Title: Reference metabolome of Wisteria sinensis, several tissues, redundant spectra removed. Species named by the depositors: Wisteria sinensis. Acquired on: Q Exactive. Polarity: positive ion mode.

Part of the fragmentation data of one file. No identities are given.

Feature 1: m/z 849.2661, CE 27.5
87.0672 (4), 91.0548 (10), 109.0289 (1), 119.0495 (4), 127.0393 (1), 141.0407 (1), 142.0487 (1), 143.0564 (100), 147.0441 (4), 167.0704 (5), 175.0392 (7), 177.0549 (2), 207.0653 (10), 233.1033 (2), 287.0550 (7), 305.1094 (2), 373.0991 (3), 433.1207 (2), 517.1417 (3), 535.1518 (1), 741.2095 (2), 849.2608 (1)

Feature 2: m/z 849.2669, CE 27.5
87.0671 (4), 91.0548 (11), 119.0494 (4), 141.0407 (1), 142.0488 (1), 143.0564 (100), 147.0441 (4), 175.0390 (8), 207.0652 (11), 233.1032 (2), 305.1089 (2), 373.0988 (3), 433.1197 (2), 517.1417 (3), 535.1528 (1), 741.2086 (2)

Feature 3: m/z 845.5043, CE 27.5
61.0277 (3), 61.0312 (2), 67.0535 (3), 69.0327 (2), 73.0276 (2), 79.0531 (4), 81.0687 (4), 85.0272 (4), 91.0376 (3), 91.0528 (5), 93.0685 (5), 95.0841 (3), 97.0269 (3), 105.0681 (3), 107.0838 (3), 119.0835 (3), 133.0987 (2), 243.0846 (5), 301.0862 (3), 465.2097 (15), 535.2883 (14), 551.2766 (2), 689.3529 (4), 729.4197 (3), 747.4286 (5), 759.4291 (100), 827.4913 (11), 845.4977 (35)

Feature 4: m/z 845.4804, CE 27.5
61.0901 (2), 194.8434 (2), 300.3711 (2), 389.3747 (3), 558.7519 (3), 618.2800 (2), 721.5867 (3), 759.2715 (5), 759.4079 (100), 760.4028 (5), 787.5349 (3), 845.4765 (9)

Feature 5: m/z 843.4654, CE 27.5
97.8721 (2), 188.8812 (2), 217.7766 (2), 399.2057 (2), 522.9175 (2), 843.4655 (100)

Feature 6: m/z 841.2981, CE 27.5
87.0671 (4), 91.0548 (4), 119.0494 (5), 127.0392 (1), 143.0564 (100), 147.0440 (4), 167.0705 (1), 175.0390 (7), 207.0652 (11), 305.1091 (2), 373.0985 (3), 433.1198 (2), 499.1300 (1), 517.1416 (4), 535.1533 (2), 599.1622 (1), 741.2094 (3)

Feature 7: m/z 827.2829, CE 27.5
69.0342 (1), 87.0671 (4), 91.0548 (3), 119.0494 (4), 127.0393 (1), 141.0408 (1), 143.0564 (100), 147.0441 (4), 155.0565 (1), 167.0705 (1), 175.0390 (7), 207.0653 (11), 211.1188 (2), 305.1090 (2), 373.0991 (2), 433.1200 (2), 517.1412 (3), 535.1523 (1), 741.2092 (2), 759.2187 (1)

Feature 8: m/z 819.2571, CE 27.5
87.0672 (4), 89.0392 (2), 91.0548 (8), 117.0338 (4), 127.0392 (1), 141.0406 (1), 142.0486 (1), 143.0565 (100), 145.0285 (9), 149.0600 (1), 167.0703 (4), 177.0548 (14), 233.1034 (2), 305.1092 (2), 373.0988 (3), 391.1095 (1), 433.1205 (3), 517.1421 (3), 711.1997 (3), 819.2562 (2)

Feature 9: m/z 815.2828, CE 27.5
87.0672 (4), 91.0548 (4), 119.0495 (5), 127.0393 (1), 143.0564 (100), 147.0442 (5), 175.0391 (8), 207.0653 (12), 305.1091 (2), 373.0992 (2), 433.1205 (3), 499.1284 (1), 517.1416 (4), 535.1525 (1), 599.1627 (1), 741.2102 (3)

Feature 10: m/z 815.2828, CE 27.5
87.0672 (4), 91.0548 (4), 119.0495 (5), 127.0392 (1), 141.0408 (1), 143.0564 (100), 147.0441 (4), 175.0391 (8), 207.0653 (12), 305.1089 (2), 373.0993 (2), 433.1204 (2), 517.1412 (3), 535.1520 (1), 741.2091 (2)

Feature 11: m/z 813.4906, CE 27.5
88.9079 (4), 96.0328 (4), 98.9095 (4), 105.0217 (3), 134.0229 (3), 151.0981 (4), 196.2269 (4), 271.0725 (4), 395.7784 (4), 622.3188 (5), 813.4924 (100)

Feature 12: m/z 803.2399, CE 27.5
71.0500 (8), 85.0291 (9), 129.0549 (2), 131.0493 (2), 153.0184 (3), 167.0704 (2), 175.0394 (3), 176.0458 (2), 177.0550 (3), 178.0625 (2), 191.0705 (4), 192.0782 (2), 207.0654 (6), 208.0692 (2), 229.0498 (2), 242.0574 (6), 257.0446 (41), 258.0524 (8), 285.0396 (6), 286.0473 (21), 287.0551 (18), 297.0399 (3), 341.0653 (3), 465.1189 (4), 477.1185 (19), 495.1290 (100), 496.1320 (2), 657.1818 (21)
